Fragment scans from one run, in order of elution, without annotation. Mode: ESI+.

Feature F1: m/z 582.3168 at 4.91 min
110.073 12%; 129.103 14%; 133.088 8%; 144.075 8%; 156.068 8%; 159.092 19%; 185.097 8%; 187.141 9%; 213.085 12%; 215.145 14%; 226.115 11%; 237.126 17%; 243.130 16%; 251.150 13%; 303.116 12%; 478.726 9%; 523.278 11%; 551.315 10%; 555.195 8%; 557.301 8%; 578.612 8%; 582.317 100%

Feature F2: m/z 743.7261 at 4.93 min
110.073 27%; 129.103 25%; 131.079 26%; 136.076 61%; 159.079 87%; 186.121 45%; 201.122 32%; 244.090 32%; 245.077 25%; 254.150 26%; 258.140 39%; 300.164 27%; 313.149 37%; 341.181 42%; 359.191 37%; 372.202 25%; 412.218 26%; 416.257 31%; 543.306 33%; 603.332 28%; 659.347 100%; 660.357 31%

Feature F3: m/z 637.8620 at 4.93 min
110.071 22%; 129.100 25%; 136.074 30%; 187.110 17%; 199.147 19%; 199.179 100%; 200.182 28%; 216.093 20%; 227.175 96%; 228.172 22%; 235.148 18%; 237.126 18%; 244.162 31%; 256.140 32%; 272.154 17%; 284.133 51%; 312.219 27%; 326.240 42%; 369.223 18%; 387.200 23%; 404.213 26%; 480.253 18%

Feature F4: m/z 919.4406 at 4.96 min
159.081 25%; 183.150 25%; 187.069 30%; 204.091 22%; 212.104 34%; 215.112 19%; 258.106 69%; 283.137 41%; 351.244 17%; 397.201 24%; 414.233 100%; 415.246 20%; 454.219 21%; 573.258 17%; 622.016 22%; 629.789 18%; 721.360 18%; 732.891 17%; 761.342 30%; 798.383 20%; 839.898 18%; 884.535 18%

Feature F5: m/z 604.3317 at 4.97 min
110.070 20%; 120.080 15%; 129.102 14%; 141.104 15%; 144.077 10%; 155.086 15%; 156.078 11%; 159.090 12%; 171.113 15%; 195.082 15%; 201.124 16%; 210.122 11%; 213.096 13%; 249.104 12%; 268.162 14%; 387.150 12%; 422.228 14%; 425.218 11%; 446.190 12%; 534.317 12%; 601.328 12%; 604.330 100%

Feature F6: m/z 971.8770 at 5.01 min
169.096 15%; 231.061 19%; 256.167 17%; 298.055 24%; 386.170 21%; 388.099 62%; 389.100 24%; 419.167 17%; 429.088 16%; 473.187 34%; 474.208 15%; 501.181 77%; 502.185 24%; 503.190 19%; 572.219 90%; 573.139 16%; 573.221 34%; 643.256 100%; 644.247 33%; 756.343 20%; 855.409 22%; 856.413 17%

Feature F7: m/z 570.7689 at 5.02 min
101.074 18%; 110.074 15%; 120.077 27%; 129.103 32%; 130.108 16%; 136.074 24%; 159.090 46%; 166.061 30%; 193.098 27%; 201.118 16%; 235.117 48%; 236.124 17%; 237.124 100%; 238.129 28%; 257.143 23%; 265.117 30%; 285.129 17%; 364.173 16%; 382.181 20%; 383.185 16%; 497.214 27%; 513.256 23%

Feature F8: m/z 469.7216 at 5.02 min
103.057 12%; 110.071 13%; 118.067 10%; 119.046 11%; 120.081 50%; 129.102 18%; 136.076 100%; 137.078 15%; 155.080 10%; 159.092 12%; 166.060 24%; 183.148 15%; 207.125 21%; 228.115 9%; 235.118 62%; 236.121 11%; 257.143 14%; 283.143 11%; 285.137 15%; 364.690 9%; 400.168 11%; 446.738 9%

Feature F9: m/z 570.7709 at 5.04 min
110.070 66%; 120.062 26%; 130.063 33%; 136.077 60%; 156.079 32%; 159.092 32%; 166.060 26%; 170.058 25%; 173.129 28%; 192.099 40%; 207.121 42%; 227.097 26%; 235.119 64%; 237.124 100%; 238.127 25%; 257.138 30%; 265.121 25%; 283.143 25%; 295.134 24%; 382.186 39%; 400.157 32%; 497.209 28%

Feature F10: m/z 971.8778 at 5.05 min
212.101 32%; 213.095 27%; 227.113 23%; 231.061 31%; 273.068 28%; 301.154 30%; 371.195 23%; 382.203 24%; 388.097 60%; 390.099 28%; 427.091 41%; 455.179 24%; 473.179 41%; 474.188 27%; 501.180 94%; 572.217 100%; 573.223 27%; 643.252 80%; 644.260 79%; 744.215 24%; 756.332 56%; 969.990 29%

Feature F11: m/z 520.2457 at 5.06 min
101.074 14%; 103.059 11%; 110.072 30%; 120.080 32%; 121.084 9%; 129.101 11%; 136.075 58%; 137.077 9%; 166.062 23%; 174.092 18%; 192.104 21%; 207.123 19%; 235.118 61%; 237.121 100%; 238.128 18%; 257.138 21%; 265.118 14%; 285.132 26%; 295.115 13%; 364.170 9%; 382.186 25%; 400.161 21%

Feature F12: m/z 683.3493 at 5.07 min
110.074 29%; 120.080 41%; 129.103 20%; 136.073 16%; 157.100 12%; 171.112 38%; 173.091 12%; 187.109 12%; 199.070 12%; 199.107 26%; 201.126 13%; 209.105 13%; 213.083 15%; 226.150 15%; 260.084 12%; 261.145 14%; 464.720 12%; 477.992 12%; 540.023 16%; 602.016 13%; 622.027 100%; 623.030 17%

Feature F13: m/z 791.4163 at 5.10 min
129.102 85%; 159.090 46%; 166.060 49%; 187.071 38%; 189.122 44%; 209.138 43%; 220.110 35%; 223.153 31%; 237.133 100%; 240.127 27%; 244.095 29%; 315.130 30%; 350.215 35%; 416.255 26%; 451.259 58%; 452.270 24%; 458.190 29%; 471.262 24%; 484.236 28%; 659.339 60%; 660.354 30%; 759.399 30%

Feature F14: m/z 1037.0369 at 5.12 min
187.070 32%; 244.092 54%; 258.106 39%; 258.144 51%; 313.151 59%; 315.130 61%; 343.158 32%; 359.195 31%; 400.218 29%; 412.218 71%; 426.230 34%; 428.212 70%; 430.227 74%; 503.245 42%; 525.299 38%; 543.310 100%; 544.313 33%; 729.391 53%; 735.880 42%; 906.965 43%; 942.477 56%; 942.984 39%

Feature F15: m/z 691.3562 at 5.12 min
131.084 43%; 141.102 43%; 159.079 78%; 173.092 41%; 183.113 49%; 186.123 37%; 187.070 41%; 189.123 100%; 213.123 39%; 214.120 58%; 244.094 73%; 245.080 38%; 254.144 77%; 258.144 64%; 272.156 49%; 315.130 38%; 341.180 89%; 359.191 44%; 412.217 47%; 413.222 38%; 430.226 44%; 543.306 67%

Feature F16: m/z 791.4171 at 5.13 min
110.071 52%; 129.101 64%; 155.081 33%; 159.092 48%; 166.062 39%; 185.127 21%; 187.070 23%; 220.108 29%; 237.132 100%; 240.133 21%; 244.097 39%; 272.168 26%; 327.154 22%; 350.221 41%; 416.260 21%; 451.271 48%; 602.325 28%; 642.309 21%; 659.346 50%; 742.377 24%; 758.416 37%; 759.419 22%

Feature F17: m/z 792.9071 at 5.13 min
102.056 24%; 110.074 37%; 129.101 100%; 159.089 74%; 166.061 73%; 171.111 34%; 189.121 41%; 220.107 51%; 232.140 25%; 237.136 100%; 240.133 26%; 244.091 35%; 251.147 25%; 258.139 24%; 286.175 22%; 350.217 53%; 451.266 23%; 659.341 59%; 660.353 39%; 742.380 23%; 758.411 45%; 759.392 23%

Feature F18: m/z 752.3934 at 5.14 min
102.056 24%; 110.071 17%; 129.101 37%; 157.134 18%; 159.092 23%; 166.061 37%; 173.091 16%; 186.126 19%; 187.071 28%; 189.122 39%; 201.086 13%; 209.139 20%; 214.118 18%; 220.108 23%; 237.134 100%; 244.093 38%; 315.131 14%; 350.218 49%; 380.190 13%; 451.263 29%; 738.904 21%; 739.408 20%

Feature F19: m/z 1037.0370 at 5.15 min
244.093 45%; 258.141 34%; 260.158 33%; 313.147 38%; 315.127 78%; 316.138 31%; 341.175 35%; 343.197 31%; 412.215 70%; 428.216 61%; 430.230 73%; 503.245 52%; 543.312 100%; 544.314 40%; 671.851 38%; 729.391 32%; 735.882 36%; 907.450 37%; 942.490 30%; 942.971 40%; 999.521 34%; 1037.025 43%

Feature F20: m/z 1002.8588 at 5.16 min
159.094 23%; 166.059 44%; 185.125 28%; 201.084 22%; 220.103 28%; 237.134 100%; 244.094 30%; 258.112 19%; 315.132 58%; 350.220 46%; 428.203 27%; 451.267 37%; 503.244 21%; 738.894 25%; 759.076 20%; 831.943 22%; 835.112 22%; 916.161 21%; 940.157 21%; 940.500 24%; 977.848 25%; 1000.018 23%

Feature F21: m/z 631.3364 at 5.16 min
102.058 22%; 110.072 32%; 129.102 47%; 130.065 18%; 132.084 22%; 157.135 18%; 159.092 53%; 166.062 47%; 183.109 29%; 186.123 27%; 201.122 19%; 209.139 25%; 220.106 29%; 232.140 23%; 237.133 100%; 238.138 25%; 345.223 25%; 350.216 39%; 416.260 46%; 451.268 27%; 484.237 20%; 545.298 19%

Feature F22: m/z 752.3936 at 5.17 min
102.056 16%; 110.073 18%; 129.102 16%; 157.134 15%; 159.089 19%; 166.061 37%; 185.127 21%; 186.122 17%; 187.071 21%; 189.122 54%; 209.138 27%; 214.118 19%; 220.108 35%; 237.133 100%; 238.138 19%; 244.092 32%; 350.218 63%; 351.221 14%; 451.264 35%; 682.370 13%; 738.903 13%; 739.410 14%

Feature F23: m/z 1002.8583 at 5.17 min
166.060 65%; 185.127 100%; 220.106 36%; 237.134 80%; 238.133 34%; 244.090 34%; 315.126 65%; 350.219 41%; 351.223 44%; 428.210 33%; 451.262 83%; 682.373 41%; 738.905 44%; 802.089 38%; 802.439 33%; 802.772 50%; 831.939 35%; 832.426 34%; 835.446 45%; 907.469 32%; 916.154 40%; 940.496 40%

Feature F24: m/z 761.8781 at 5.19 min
110.070 28%; 120.084 14%; 129.101 44%; 159.092 25%; 164.115 13%; 166.061 18%; 189.086 14%; 199.108 19%; 201.119 21%; 209.136 21%; 220.106 19%; 227.101 15%; 237.133 100%; 238.135 18%; 240.132 16%; 251.151 22%; 350.218 22%; 356.136 14%; 385.236 14%; 397.206 14%; 622.025 17%; 760.376 15%

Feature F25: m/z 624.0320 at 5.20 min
393.968 3%; 415.970 2%; 455.988 3%; 475.991 3%; 477.988 5%; 540.005 12%; 558.015 5%; 622.029 100%; 624.032 2%

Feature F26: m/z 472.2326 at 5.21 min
104.052 34%; 120.082 81%; 136.076 14%; 153.106 13%; 181.096 14%; 185.092 19%; 196.083 16%; 199.108 18%; 200.110 17%; 206.100 25%; 221.115 26%; 233.162 28%; 235.111 13%; 251.119 100%; 252.127 15%; 261.162 16%; 279.116 29%; 282.140 37%; 330.178 31%; 348.186 14%; 392.194 14%; 461.222 14%

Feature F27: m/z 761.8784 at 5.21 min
110.073 43%; 129.105 54%; 136.076 24%; 166.060 57%; 173.129 25%; 183.082 25%; 186.122 23%; 199.111 22%; 209.140 70%; 220.112 56%; 223.153 41%; 227.105 36%; 237.134 100%; 240.132 24%; 244.091 28%; 350.216 76%; 451.264 24%; 497.251 22%; 666.268 24%; 691.834 22%; 732.863 31%; 733.360 22%

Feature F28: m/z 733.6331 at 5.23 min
101.080 40%; 120.082 57%; 129.105 70%; 171.149 53%; 177.113 100%; 215.105 41%; 228.143 58%; 244.107 49%; 252.180 38%; 287.136 56%; 323.165 39%; 350.219 38%; 356.985 38%; 453.240 39%; 488.217 45%; 496.266 39%; 533.613 40%; 538.511 42%; 555.765 44%; 622.032 81%; 644.006 43%; 707.325 39%

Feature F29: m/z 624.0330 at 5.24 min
393.971 4%; 415.971 3%; 455.986 3%; 475.991 3%; 477.989 4%; 540.005 13%; 558.014 5%; 622.029 100%; 624.032 2%

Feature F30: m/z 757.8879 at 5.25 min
102.059 30%; 110.074 27%; 120.080 32%; 129.102 65%; 159.093 44%; 164.115 30%; 166.060 38%; 173.092 31%; 185.126 26%; 189.117 32%; 209.139 92%; 220.106 40%; 237.134 100%; 257.102 33%; 269.127 27%; 351.231 27%; 352.185 46%; 359.187 39%; 451.255 29%; 453.204 34%; 485.143 29%; 740.062 28%

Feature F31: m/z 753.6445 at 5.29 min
102.055 11%; 129.104 14%; 157.133 15%; 159.090 24%; 166.061 35%; 185.126 14%; 186.122 13%; 187.070 17%; 189.122 27%; 209.138 23%; 214.115 18%; 220.106 21%; 237.133 100%; 238.137 12%; 244.090 19%; 251.147 13%; 315.128 12%; 350.217 31%; 380.191 11%; 451.265 27%; 673.354 11%; 739.402 11%

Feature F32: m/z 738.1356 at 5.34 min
102.054 41%; 130.064 30%; 132.081 21%; 136.076 21%; 159.093 100%; 166.060 30%; 203.136 29%; 214.121 21%; 216.096 40%; 220.108 22%; 237.132 45%; 244.092 48%; 350.215 35%; 387.167 20%; 451.267 27%; 469.212 23%; 585.314 21%; 603.856 21%; 611.318 21%; 644.005 31%; 660.675 21%; 736.420 27%

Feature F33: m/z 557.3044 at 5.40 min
133.088 27%; 136.076 28%; 144.077 43%; 147.075 31%; 159.091 34%; 166.087 36%; 168.106 24%; 177.033 30%; 199.094 26%; 199.180 50%; 227.175 50%; 230.112 26%; 233.069 24%; 248.122 44%; 256.144 32%; 385.198 32%; 493.742 25%; 525.292 30%; 531.255 30%; 555.292 51%; 555.632 44%; 557.299 100%

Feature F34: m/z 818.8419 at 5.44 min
104.053 25%; 158.045 34%; 172.070 15%; 203.065 27%; 231.060 40%; 253.064 18%; 256.163 16%; 273.070 60%; 287.103 15%; 388.097 99%; 473.184 24%; 474.197 16%; 501.179 100%; 502.182 21%; 568.179 21%; 572.218 85%; 573.221 28%; 574.224 17%; 643.252 56%; 644.259 28%; 645.256 23%; 756.344 20%

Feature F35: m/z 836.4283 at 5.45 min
129.102 38%; 136.077 27%; 169.134 32%; 185.162 81%; 213.158 100%; 214.159 32%; 231.059 25%; 273.078 33%; 312.227 59%; 384.198 22%; 388.092 27%; 440.221 25%; 501.180 24%; 587.732 24%; 590.277 26%; 599.290 30%; 680.825 28%; 711.782 31%; 712.795 22%; 786.830 24%; 816.315 24%; 829.315 22%

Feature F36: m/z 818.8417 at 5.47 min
130.053 25%; 158.046 54%; 161.072 25%; 199.178 23%; 214.160 23%; 231.060 36%; 253.063 23%; 257.121 52%; 273.073 40%; 350.193 22%; 370.090 28%; 388.093 100%; 473.189 49%; 474.194 26%; 486.188 32%; 501.178 75%; 502.186 28%; 572.218 74%; 573.221 27%; 643.255 66%; 644.252 24%; 756.335 28%

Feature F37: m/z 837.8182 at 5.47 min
129.101 52%; 136.077 35%; 185.164 28%; 200.143 25%; 213.161 100%; 214.158 39%; 228.139 22%; 229.122 26%; 284.139 22%; 298.149 38%; 312.227 57%; 342.169 24%; 431.185 24%; 505.213 21%; 518.245 38%; 643.255 23%; 680.829 23%; 691.336 26%; 719.348 30%; 804.246 26%; 829.319 23%; 837.822 91%

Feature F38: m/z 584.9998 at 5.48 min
97.028 34%; 102.067 38%; 110.068 35%; 133.087 84%; 133.104 34%; 144.077 82%; 151.059 36%; 166.086 92%; 177.114 100%; 185.093 62%; 187.097 34%; 188.103 63%; 241.112 35%; 253.176 39%; 302.889 34%; 326.691 41%; 334.114 37%; 380.147 34%; 421.153 45%; 478.233 35%; 558.002 40%; 566.217 34%

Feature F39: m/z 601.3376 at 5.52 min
104.055 32%; 110.072 39%; 129.105 97%; 133.086 74%; 136.074 45%; 155.096 30%; 159.076 66%; 159.098 32%; 167.080 32%; 177.113 55%; 181.106 27%; 183.110 26%; 186.125 32%; 187.072 32%; 209.097 68%; 212.098 45%; 216.094 29%; 393.203 36%; 481.251 37%; 555.312 27%; 599.663 50%; 601.332 100%

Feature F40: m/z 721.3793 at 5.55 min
110.072 36%; 120.081 84%; 129.104 26%; 136.075 14%; 143.117 32%; 169.132 18%; 171.111 100%; 173.087 16%; 191.119 29%; 192.120 15%; 219.111 20%; 233.152 24%; 242.150 56%; 251.151 14%; 260.088 20%; 286.192 14%; 287.169 19%; 343.151 15%; 494.253 16%; 581.245 23%; 642.358 16%; 701.391 17%

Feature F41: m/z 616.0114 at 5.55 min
102.068 32%; 120.079 52%; 124.081 29%; 129.101 27%; 133.085 84%; 144.078 51%; 146.094 31%; 155.098 31%; 166.090 34%; 167.088 34%; 177.111 100%; 205.067 35%; 223.153 23%; 235.129 31%; 261.093 23%; 437.234 25%; 442.198 27%; 448.696 27%; 469.265 27%; 614.002 44%; 614.348 42%; 616.003 97%

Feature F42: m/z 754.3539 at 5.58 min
110.073 50%; 120.082 35%; 129.098 41%; 130.068 31%; 136.076 100%; 141.064 32%; 159.090 49%; 166.063 51%; 233.130 43%; 237.131 54%; 244.132 28%; 261.124 49%; 276.156 31%; 284.142 30%; 358.208 31%; 423.272 30%; 447.207 28%; 547.272 27%; 620.353 27%; 622.025 39%; 658.321 30%; 673.305 41%

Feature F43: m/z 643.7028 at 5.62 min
120.081 26%; 129.102 46%; 133.087 100%; 144.077 30%; 155.099 35%; 156.076 29%; 159.111 30%; 166.091 56%; 175.096 26%; 177.109 69%; 185.126 32%; 199.145 33%; 211.120 30%; 227.111 25%; 265.153 29%; 267.104 25%; 363.156 25%; 363.203 29%; 427.175 28%; 435.186 29%; 525.302 25%; 602.026 39%

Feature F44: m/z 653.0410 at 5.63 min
102.070 50%; 110.072 29%; 119.048 25%; 120.083 24%; 124.079 55%; 129.105 61%; 133.089 31%; 136.073 30%; 144.078 51%; 146.057 26%; 166.087 46%; 175.097 26%; 177.114 100%; 188.144 27%; 215.137 26%; 233.117 24%; 240.135 29%; 266.153 29%; 324.171 25%; 397.210 26%; 519.334 25%; 535.292 25%

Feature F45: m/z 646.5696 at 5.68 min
110.072 59%; 119.048 28%; 120.081 71%; 129.101 52%; 136.076 100%; 164.116 28%; 171.112 35%; 181.098 45%; 199.106 30%; 209.103 44%; 210.110 28%; 248.116 35%; 248.158 33%; 266.121 42%; 337.191 30%; 365.189 29%; 382.212 32%; 446.254 69%; 593.312 30%; 622.293 68%; 643.366 37%; 644.004 41%

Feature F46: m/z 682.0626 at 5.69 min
102.068 23%; 120.081 30%; 124.084 22%; 129.068 14%; 129.104 27%; 133.086 47%; 173.060 15%; 173.131 19%; 175.097 20%; 177.112 22%; 187.108 19%; 188.106 20%; 260.123 15%; 397.178 15%; 533.314 16%; 556.527 14%; 595.331 21%; 622.030 100%; 623.030 18%; 623.038 20%; 680.036 19%; 680.372 18%

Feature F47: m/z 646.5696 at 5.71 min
110.071 71%; 120.081 73%; 129.102 43%; 136.075 100%; 157.093 27%; 181.103 45%; 201.086 34%; 248.108 29%; 248.160 44%; 249.164 32%; 266.121 29%; 337.196 61%; 359.188 45%; 365.194 39%; 393.686 33%; 421.690 29%; 436.231 29%; 443.714 27%; 446.255 32%; 447.260 32%; 622.296 34%; 644.002 36%

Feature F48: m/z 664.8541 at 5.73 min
110.072 36%; 120.081 70%; 129.101 85%; 141.102 28%; 147.077 30%; 169.096 65%; 169.132 58%; 185.161 35%; 197.127 77%; 225.095 40%; 231.123 55%; 233.164 30%; 240.130 29%; 242.185 30%; 243.133 45%; 268.166 35%; 277.122 36%; 328.113 100%; 381.249 50%; 390.190 27%; 494.329 35%; 622.026 82%

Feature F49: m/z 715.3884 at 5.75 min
102.058 27%; 104.053 41%; 110.072 29%; 120.080 28%; 129.104 100%; 133.086 43%; 136.077 32%; 143.117 25%; 157.100 30%; 177.109 24%; 187.143 59%; 196.143 24%; 200.137 25%; 215.138 33%; 240.132 33%; 260.105 32%; 272.141 26%; 282.099 27%; 315.168 25%; 652.403 25%; 661.400 29%; 661.899 25%

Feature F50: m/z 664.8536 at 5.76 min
110.072 31%; 120.081 33%; 129.103 59%; 141.101 42%; 147.075 37%; 169.097 100%; 185.166 42%; 197.127 34%; 213.089 25%; 215.141 32%; 231.123 51%; 242.187 28%; 243.131 41%; 249.122 29%; 256.125 23%; 268.166 73%; 310.213 29%; 328.113 91%; 381.251 28%; 390.200 24%; 442.202 33%; 622.027 86%

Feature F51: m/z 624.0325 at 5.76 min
331.952 2%; 393.970 4%; 413.978 2%; 415.971 2%; 455.986 3%; 475.994 3%; 477.988 5%; 540.004 15%; 541.012 3%; 558.018 4%; 622.028 100%; 624.032 3%

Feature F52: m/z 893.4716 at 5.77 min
116.068 12%; 129.104 19%; 171.153 14%; 173.130 12%; 199.139 14%; 199.178 44%; 227.174 100%; 228.179 14%; 259.145 11%; 277.153 12%; 312.226 12%; 317.229 12%; 326.242 74%; 327.247 20%; 328.238 15%; 390.238 14%; 397.312 27%; 425.309 39%; 489.304 19%; 560.382 13%; 588.370 13%; 599.280 22%

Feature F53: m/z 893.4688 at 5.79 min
136.076 15%; 171.151 12%; 199.180 33%; 213.157 10%; 227.174 100%; 228.181 14%; 256.144 15%; 263.137 14%; 312.229 14%; 326.243 75%; 327.248 19%; 390.239 12%; 397.313 12%; 425.311 25%; 426.313 14%; 489.301 14%; 588.373 14%; 599.288 11%; 599.780 10%; 600.289 11%; 680.811 12%; 681.324 12%

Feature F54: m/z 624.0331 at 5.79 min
393.972 3%; 455.986 3%; 475.993 2%; 477.988 6%; 540.004 12%; 558.016 4%; 622.029 100%; 624.030 3%

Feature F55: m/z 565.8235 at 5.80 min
102.068 47%; 110.074 26%; 120.080 38%; 124.081 26%; 130.994 21%; 133.085 100%; 134.087 27%; 144.073 42%; 146.092 31%; 155.096 22%; 166.088 30%; 177.112 79%; 189.044 29%; 199.087 23%; 207.113 23%; 209.098 26%; 221.139 23%; 265.168 22%; 287.139 25%; 319.138 22%; 416.217 22%; 436.188 23%

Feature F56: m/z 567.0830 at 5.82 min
86.011 17%; 102.067 45%; 120.086 21%; 124.078 22%; 130.050 30%; 131.073 19%; 133.086 100%; 144.075 37%; 166.090 21%; 177.112 72%; 181.062 27%; 188.104 24%; 217.104 17%; 221.136 41%; 243.123 20%; 262.129 23%; 295.140 20%; 365.154 18%; 419.210 17%; 525.289 18%; 549.536 17%; 565.559 28%

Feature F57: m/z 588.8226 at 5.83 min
120.047 26%; 120.079 25%; 131.058 30%; 133.085 89%; 137.059 31%; 146.095 24%; 147.036 29%; 166.089 36%; 168.112 27%; 175.086 31%; 177.112 100%; 183.074 23%; 188.103 65%; 218.098 33%; 221.130 22%; 265.163 23%; 277.098 25%; 393.211 28%; 507.271 32%; 558.023 23%; 587.315 35%; 588.815 41%

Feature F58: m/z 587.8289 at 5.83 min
102.070 85%; 120.082 37%; 129.100 31%; 130.047 47%; 133.085 96%; 137.067 44%; 144.078 45%; 146.093 35%; 152.057 50%; 166.088 30%; 168.110 31%; 177.111 100%; 188.100 31%; 189.044 30%; 191.120 31%; 280.137 51%; 449.227 30%; 525.280 30%; 558.008 51%; 569.307 37%; 586.040 38%; 587.826 50%

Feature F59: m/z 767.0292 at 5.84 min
120.081 59%; 129.102 30%; 136.074 55%; 166.060 24%; 171.114 32%; 181.106 41%; 186.126 19%; 192.078 26%; 199.108 51%; 209.102 76%; 215.141 20%; 221.112 24%; 260.104 26%; 261.156 30%; 280.137 34%; 282.145 23%; 318.165 100%; 319.171 23%; 337.157 19%; 466.201 37%; 565.314 20%; 743.825 18%

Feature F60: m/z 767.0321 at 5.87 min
110.074 20%; 120.079 36%; 129.102 27%; 136.085 30%; 159.092 27%; 166.092 19%; 171.115 44%; 172.111 24%; 181.109 28%; 187.142 29%; 192.078 30%; 195.111 19%; 203.103 19%; 209.101 92%; 221.113 42%; 230.116 18%; 233.164 27%; 280.140 33%; 318.163 100%; 442.232 18%; 732.928 28%; 763.426 20%

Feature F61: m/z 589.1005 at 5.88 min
102.068 49%; 103.041 23%; 120.083 20%; 124.081 64%; 129.105 28%; 133.086 100%; 137.046 25%; 144.075 33%; 146.092 27%; 152.056 23%; 155.093 22%; 165.076 23%; 166.088 58%; 173.080 21%; 174.075 25%; 177.109 32%; 195.098 22%; 221.143 25%; 227.101 37%; 283.142 23%; 391.170 20%; 587.053 26%

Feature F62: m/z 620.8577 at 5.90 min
133.085 8%; 144.076 8%; 166.089 6%; 269.938 6%; 289.944 9%; 290.927 8%; 331.954 12%; 351.961 13%; 353.953 5%; 371.965 5%; 393.968 24%; 395.970 6%; 413.975 15%; 415.971 12%; 455.987 20%; 457.981 5%; 475.993 18%; 477.988 36%; 478.982 5%; 540.006 100%; 541.005 12%; 558.016 39%

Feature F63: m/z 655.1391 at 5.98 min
102.068 23%; 113.061 12%; 120.083 7%; 124.080 39%; 131.069 7%; 133.086 100%; 144.075 31%; 146.095 32%; 155.100 16%; 159.102 8%; 166.090 37%; 168.106 12%; 177.111 79%; 178.114 8%; 188.103 15%; 190.117 10%; 195.084 7%; 207.788 7%; 221.137 13%; 254.145 8%; 265.164 8%; 525.278 8%

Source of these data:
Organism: Homo sapiens
Mass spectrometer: maXis
Sample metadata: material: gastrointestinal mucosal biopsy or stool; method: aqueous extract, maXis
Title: Human dataset
Accession: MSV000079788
